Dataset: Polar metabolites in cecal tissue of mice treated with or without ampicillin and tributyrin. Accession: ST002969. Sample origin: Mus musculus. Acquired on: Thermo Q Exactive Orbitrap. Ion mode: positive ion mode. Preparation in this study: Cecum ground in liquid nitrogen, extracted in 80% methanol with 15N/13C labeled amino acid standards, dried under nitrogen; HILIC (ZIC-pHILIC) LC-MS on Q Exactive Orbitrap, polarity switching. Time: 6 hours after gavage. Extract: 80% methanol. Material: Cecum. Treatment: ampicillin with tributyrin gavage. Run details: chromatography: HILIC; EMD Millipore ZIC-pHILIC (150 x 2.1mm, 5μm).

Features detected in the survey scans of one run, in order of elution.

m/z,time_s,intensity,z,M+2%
248.124,707,8.7e4,-,-
62.060,707,7.8e4,-,-
267.109,709,3.3e5,-,-
162.076,709,2.9e5,-,-
124.100,709,1.2e5,-,-
229.155,709,1.0e5,-,-
254.102,709,8.0e4,-,-
136.062,711,6.4e5,-,-
172.060,711,1.9e5,-,-
208.060,711,1.3e5,-,-
204.087,711,1.3e5,-,-
151.096,711,1.1e5,-,-
450.257,712,9.4e4,1,-
130.050,713,4.1e5,-,-
198.076,713,2.3e5,-,-
156.065,713,2.3e5,-,-
188.139,713,2.0e5,-,-
288.122,713,1.8e5,-,-
148.060,713,1.7e5,-,-
305.134,713,1.7e5,-,-
139.098,713,1.7e5,-,-
117.074,713,1.2e5,-,-
357.213,713,1.2e5,-,-
288.203,713,1.1e5,-,-
220.082,713,9.6e4,-,-
146.165,713,9.1e4,-,-
211.069,713,8.7e4,-,-
239.114,713,8.2e4,-,-
170.081,713,7.9e4,-,-
205.004,715,6.0e5,-,-
102.128,715,4.0e5,-,-
219.134,715,3.1e5,1,-
192.123,715,2.0e5,-,-
190.118,715,1.4e5,-,-
312.111,715,1.4e5,-,-
260.074,715,1.2e5,-,-
253.122,715,1.0e5,-,-
203.103,715,8.0e4,-,-
129.066,717,7.0e5,-,-
189.030,717,4.1e5,-,-
89.079,717,8.3e4,-,-
167.093,719,6.2e5,-,-
135.101,719,2.3e5,-,-
128.070,719,1.8e5,-,-
172.116,719,1.3e5,-,-
270.112,719,1.1e5,-,-
262.111,719,1.0e5,-,-
191.055,719,9.9e4,-,-
206.102,721,5.8e5,-,-
148.097,721,5.1e5,1,-
194.118,721,1.9e5,-,-
64.016,721,1.8e5,-,-
359.204,721,1.7e5,-,-
125.071,721,1.1e5,-,-
245.150,721,1.0e5,-,-
246.095,721,9.2e4,-,-
343.234,721,8.4e4,-,-
228.196,721,8.1e4,-,-
459.198,721,9.7e4,1,-
131.118,723,6.4e5,-,-
114.091,723,3.8e5,-,-
276.196,723,2.3e5,-,-
212.139,723,1.8e5,-,-
119.083,723,1.3e5,-,-
227.114,723,1.3e5,-,-
397.165,723,1.2e5,-,-
165.076,723,1.0e5,-,-
241.155,723,9.4e4,-,-
187.071,723,7.9e4,-,-
155.107,723,7.8e4,-,-
348.122,723,7.8e4,-,-
825.423,723,1.3e5,2,-
87.044,725,9.0e5,-,-
194.085,725,6.3e5,-,-
123.055,725,5.7e5,-,-
86.096,725,5.3e5,-,-
239.139,725,5.2e5,-,-
297.144,725,4.3e5,1,-
130.159,725,3.2e5,-,-
172.133,725,3.2e5,-,-
201.087,725,2.9e5,-,-
72.978,725,2.9e5,-,-
161.128,725,1.7e5,-,-
183.078,725,1.5e5,-,-
156.102,725,1.4e5,-,-
255.134,725,1.3e5,-,-
129.054,725,1.2e5,-,-
244.129,725,1.1e5,-,-
160.097,725,1.1e5,-,-
243.038,725,1.1e5,-,-
298.097,725,1.1e5,-,-
227.064,725,1.1e5,-,-
91.054,725,1.0e5,-,-
375.235,725,1.0e5,-,-
270.181,725,9.3e4,-,-
147.065,725,8.9e4,-,-
235.081,725,8.8e4,-,-
260.197,725,8.1e4,-,-
447.159,725,3.6e5,1,3
548.269,725,1.4e5,1,-
570.251,725,1.0e5,1,-
825.173,725,9.5e4,2,-
258.108,727,5.5e5,1,-
274.187,727,4.8e5,1,-
221.042,727,4.6e5,-,-
131.081,727,4.2e5,-,-
123.044,727,4.2e5,-,-
174.085,727,4.2e5,-,-
218.113,727,4.0e5,-,-
265.131,727,3.4e5,1,35
191.105,727,3.0e5,-,-
145.100,727,2.5e5,-,-
149.082,727,2.3e5,-,-
119.049,727,2.2e5,-,-
147.044,727,1.8e5,-,-
255.107,727,1.7e5,-,-
202.107,727,1.6e5,-,-
230.113,727,1.5e5,-,-
251.124,727,1.5e5,-,-
223.108,727,1.5e5,-,-
151.054,727,1.4e5,-,-
144.048,727,1.1e5,-,-
395.133,727,9.3e4,-,-
411.107,727,9.0e4,-,-
281.107,727,8.4e4,-,-
565.156,727,4.9e5,1,6
463.133,727,3.8e5,1,7
587.138,727,2.7e5,1,6
603.112,727,1.4e5,1,10
124.039,729,6.0e5,-,-
172.119,729,1.9e5,-,-
272.134,729,1.6e5,-,-
60.044,729,1.5e5,-,-
254.114,729,9.3e4,-,-
245.098,729,8.3e4,-,-
556.219,729,1.4e5,1,-
164.128,730,7.1e5,-,-
130.086,730,3.5e5,-,-
117.102,730,1.9e5,-,-
266.076,730,1.3e5,-,-
282.050,730,1.2e5,-,-
278.613,730,1.1e5,-,-
193.097,730,9.4e4,-,-
226.045,730,9.1e4,-,-
488.178,731,1.3e5,1,-
112.087,732,4.5e5,-,-
213.123,732,3.4e5,-,-
132.113,732,3.1e5,-,-
138.068,732,3.1e5,-,-
303.166,732,2.1e5,-,-
390.109,732,1.7e5,-,-
324.138,732,1.3e5,-,-
266.160,732,1.2e5,-,-
406.083,732,1.1e5,-,-
102.102,732,1.0e5,-,-
228.182,732,9.6e4,-,-
244.094,734,8.8e5,-,-
202.228,734,5.5e5,1,-
122.063,734,1.1e5,-,-
634.307,735,8.4e4,1,-
116.107,736,7.9e4,-,-
612.194,737,1.0e5,1,-
76.076,738,8.7e5,-,-
284.197,738,4.2e5,1,-
261.144,738,1.6e5,-,-
118.069,738,1.3e5,-,-
251.061,738,1.2e5,-,-
258.097,740,5.1e5,1,-
176.128,740,2.9e5,-,-
168.065,740,2.9e5,1,-
431.202,740,2.5e5,1,-
197.103,740,2.1e5,-,-
301.151,740,9.6e4,-,-
339.264,740,8.4e4,-,-
58.065,742,3.1e5,-,-
257.153,742,1.2e5,-,-
272.113,742,8.7e4,-,-
184.071,744,1.2e5,-,-
294.145,744,8.1e4,-,-
164.092,746,7.1e5,1,-
151.035,746,6.7e5,-,-
278.123,746,5.0e5,1,-
146.081,746,3.4e5,-,-
157.061,746,2.9e5,-,-
289.139,746,2.3e5,-,-
132.065,746,2.2e5,-,-
137.046,746,1.9e5,-,-
102.055,746,1.5e5,-,-
178.100,746,1.4e5,-,-
246.108,746,1.3e5,-,-
161.073,746,1.0e5,-,-
239.150,746,9.6e4,-,-
174.112,746,8.6e4,-,-
235.092,746,8.3e4,-,-
288.166,746,8.0e4,-,-
456.208,746,1.3e5,1,7
204.098,748,2.6e5,-,-
214.083,748,1.2e5,-,-
153.033,748,9.7e4,-,-
388.190,750,5.9e5,1,-
213.064,750,5.3e5,1,8
154.050,750,3.9e5,1,-
112.076,750,3.0e5,-,-
260.124,750,2.7e5,-,-
351.203,750,1.4e5,-,-
215.139,750,1.4e5,-,-
162.083,750,1.3e5,-,-
246.181,750,8.9e4,-,-
560.246,750,1.6e5,1,7
182.092,752,8.7e5,1,5
158.045,752,5.1e5,-,-
197.090,752,4.9e5,1,-
172.072,752,3.0e5,-,-
208.118,752,1.7e5,-,-
129.102,752,1.4e5,-,-
362.144,752,1.2e5,-,-
133.061,752,9.3e4,-,-
197.053,752,8.6e4,-,-
87.055,752,8.1e4,-,-
216.098,754,8.4e5,1,-
189.106,754,1.1e5,-,-
228.086,754,1.1e5,-,-
281.113,754,8.4e4,-,-
144.982,756,5.2e5,-,-
361.208,756,4.3e5,1,-
276.196,756,2.4e5,1,-
146.980,756,2.4e5,-,-
202.107,756,2.0e5,-,-
422.106,756,1.7e5,-,-
105.074,758,5.8e5,-,-
81.045,758,4.7e5,-,-
88.112,758,4.5e5,-,-
214.091,758,3.5e5,-,-
163.133,758,2.2e5,-,-
129.066,758,2.1e5,-,-
74.060,758,2.1e5,-,-
111.055,758,1.9e5,-,-
177.087,758,1.6e5,-,-
406.132,758,1.6e5,-,-
99.055,758,1.2e5,-,-
298.097,758,1.2e5,-,-
219.097,758,1.2e5,-,-
224.078,758,1.1e5,-,-
174.076,758,1.0e5,-,-
140.082,758,8.7e4,-,-
210.076,758,7.9e4,-,-
315.158,758,7.9e4,-,-
656.333,758,1.3e5,2,-
616.829,758,1.0e5,2,-
569.170,758,9.2e4,1,-
155.010,760,4.0e5,-,-
252.144,760,3.2e5,1,-
236.149,760,3.1e5,-,-
233.107,760,1.8e5,-,-
170.048,760,1.5e5,-,-
365.105,760,1.5e5,-,-
381.079,760,1.4e5,-,-
274.092,760,1.1e5,-,-
95.060,760,1.1e5,-,-
244.191,760,9.1e4,-,-
84.081,760,8.5e4,-,-
277.085,760,8.0e4,-,-
279.048,762,2.5e5,-,-
260.160,762,2.0e5,-,-
345.188,762,1.7e5,-,-
240.142,762,9.9e4,-,-
487.263,762,9.2e4,1,-
378.133,763,8.0e4,-,-
441.156,764,1.4e5,1,-
263.074,765,5.9e5,1,-
206.102,765,3.7e5,-,-
305.084,765,3.2e5,1,-
114.055,765,2.1e5,-,-
321.058,765,2.0e5,-,-
203.139,765,2.0e5,-,-
218.114,765,1.8e5,-,-
401.214,765,1.2e5,-,-
100.039,765,1.2e5,-,-
337.160,765,1.0e5,-,-
195.077,765,9.1e4,-,-
538.175,766,5.5e5,1,5
554.149,766,2.7e5,1,8
229.118,767,8.8e5,1,-
213.098,767,7.0e5,-,-
74.071,767,6.9e5,-,-
244.129,767,6.9e5,1,-
239.139,767,5.7e5,-,-
61.040,767,2.7e5,-,-
180.087,767,2.5e5,-,-
120.065,767,2.5e5,-,-
162.076,767,2.2e5,-,-
304.139,767,1.2e5,-,-
300.129,767,1.2e5,-,-
222.097,767,1.2e5,-,-
296.134,767,1.1e5,-,-
118.097,767,9.6e4,-,-
274.187,767,9.5e4,-,-
231.145,767,9.3e4,-,-
220.118,767,9.2e4,-,-
203.053,767,8.0e4,-,-
223.081,767,7.8e4,-,-
570.326,768,2.3e5,1,6
453.235,768,1.4e5,1,5
147.076,769,6.5e5,1,-
159.076,769,1.4e5,-,-
275.160,769,9.6e4,-,-
444.142,770,2.5e5,1,-
465.209,770,1.5e5,1,-
460.116,770,1.3e5,1,-
487.280,770,1.2e5,1,-
247.140,771,4.2e5,-,-
218.102,771,2.1e5,-,-
491.180,772,2.1e5,1,-
507.155,772,1.1e5,-,-
124.999,773,7.3e5,-,-
422.159,773,5.0e5,1,-
361.087,773,4.0e5,-,-
79.021,773,3.3e5,-,-
385.129,773,2.6e5,-,-
336.087,773,2.2e5,-,-
203.103,773,1.8e5,-,-
474.164,774,3.6e5,1,-
701.244,774,2.6e5,1,-
533.294,774,1.7e5,1,-
565.155,774,1.6e5,1,-
820.736,774,9.8e4,3,-
717.217,774,9.3e4,-,-
679.261,774,9.3e4,-,-
404.149,775,5.5e5,-,-
245.113,775,4.3e5,-,-
258.245,775,2.6e5,-,-
308.091,775,2.1e5,-,-
150.112,775,1.5e5,-,-
469.198,775,6.4e5,1,4
446.159,775,4.6e5,-,-
486.221,775,2.2e5,1,-
748.283,775,1.6e5,-,-
673.732,775,1.5e5,2,-
534.186,775,1.4e5,2,-
445.163,775,1.1e5,-,-
548.081,775,9.1e4,2,-
545.181,775,8.2e4,-,-
283.110,777,9.3e5,-,-
86.096,777,9.0e5,-,-
71.073,777,3.2e5,-,-
783.299,777,3.6e5,2,-
665.746,777,2.2e5,2,-
662.737,777,1.8e5,2,-
802.284,777,1.5e5,-,-
619.186,777,1.2e5,-,-
593.189,777,1.1e5,1,-
627.172,777,1.0e5,-,-
166.053,779,9.4e5,-,-
58.065,779,7.8e5,-,-
184.073,779,5.2e5,-,-
58.064,779,5.1e5,-,-
98.984,779,4.1e5,-,-
57.045,779,3.2e5,-,-
59.073,779,2.6e5,-,-
59.072,779,1.9e5,-,-
810.271,779,7.1e5,1,16
541.208,779,1.3e5,-,-
791.289,779,1.0e5,2,-
600.267,779,9.6e4,-,-
522.202,781,5.7e5,-,-
684.237,781,1.4e5,1,-
457.111,781,1.1e5,-,-
668.264,783,7.0e5,1,-
463.181,783,1.2e5,2,-
57.045,784,5.7e5,-,-
487.199,785,4.9e5,1,4
493.153,785,2.1e5,1,-
249.156,786,5.1e5,-,-
786.163,786,7.6e5,1,8
542.233,786,2.3e5,1,-
673.301,788,8.9e4,1,-
782.387,790,2.7e5,1,9
656.354,794,2.6e5,1,7
787.424,794,2.0e5,1,6
754.373,794,1.0e5,1,-
57.045,795,9.0e5,-,-
264.143,795,8.1e5,-,-
115.050,795,7.8e5,-,-
588.110,796,6.3e5,1,5
809.406,796,1.0e5,1,7
678.337,796,9.9e4,1,5
825.380,796,8.7e4,1,-
154.059,797,8.1e5,-,-
350.101,797,3.7e5,-,-
170.033,801,7.5e5,-,-
361.165,801,7.2e5,-,-
131.081,801,6.2e5,-,-
343.164,803,7.2e5,-,-
274.092,803,6.4e5,-,-
134.077,805,3.5e5,-,-
191.103,807,5.3e5,-,-
86.060,807,5.1e5,-,-
247.129,807,4.8e5,-,-
202.082,807,2.5e5,-,-
259.058,807,1.8e5,-,-
